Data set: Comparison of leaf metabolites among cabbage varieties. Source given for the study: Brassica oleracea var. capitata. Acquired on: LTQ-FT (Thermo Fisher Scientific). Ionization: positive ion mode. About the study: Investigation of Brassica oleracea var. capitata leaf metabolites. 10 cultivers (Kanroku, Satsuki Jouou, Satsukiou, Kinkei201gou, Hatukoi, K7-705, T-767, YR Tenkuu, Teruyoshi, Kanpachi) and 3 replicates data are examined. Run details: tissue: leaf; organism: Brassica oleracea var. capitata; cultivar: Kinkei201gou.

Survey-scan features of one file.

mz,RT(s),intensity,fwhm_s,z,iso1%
708.435,2447,7.7e3,8,-,-
249.206,2448,1.7e4,17,-,-
574.491,2448,1.4e4,11,-,-
640.287,2448,6.8e3,10,-,-
834.521,2450,9.2e3,21,-,-
551.853,2452,2.0e4,72,-,-
1123.751,2452,1.4e4,85,-,-
1124.722,2452,1.4e4,26,1,61
551.424,2452,1.2e4,19,-,-
710.501,2452,1.0e4,15,-,-
724.455,2452,7.4e3,23,-,-
308.000,2454,2.1e4,9,-,-
1495.765,2454,1.9e4,32,-,-
1101.767,2454,8.4e3,59,-,-
469.339,2454,7.0e3,11,-,-
710.471,2456,1.2e4,34,-,-
713.504,2456,1.1e4,19,-,-
735.480,2456,1.1e4,52,-,-
686.455,2456,8.9e3,17,-,-
599.503,2456,6.9e3,23,-,-
565.350,2458,8.9e3,19,-,-
378.018,2458,8.5e3,17,-,-
253.086,2460,1.9e4,21,-,-
1118.792,2460,1.0e4,21,-,-
1318.757,2460,8.6e3,15,-,-
711.513,2460,8.1e3,10,-,-
342.732,2460,6.9e3,15,-,-
551.351,2462,3.8e4,26,-,-
380.028,2464,2.8e4,21,1,25
708.435,2464,1.0e4,45,-,-
707.449,2464,6.9e3,8,-,-
381.035,2466,3.9e4,81,-,-
249.206,2466,1.8e4,17,-,-
579.269,2466,7.2e3,11,-,-
640.287,2467,8.0e3,31,-,-
253.086,2469,2.1e4,19,-,-
389.111,2469,1.7e4,41,-,-
515.321,2469,1.6e4,9,-,-
315.093,2469,1.5e4,36,-,-
835.489,2469,1.4e4,92,-,-
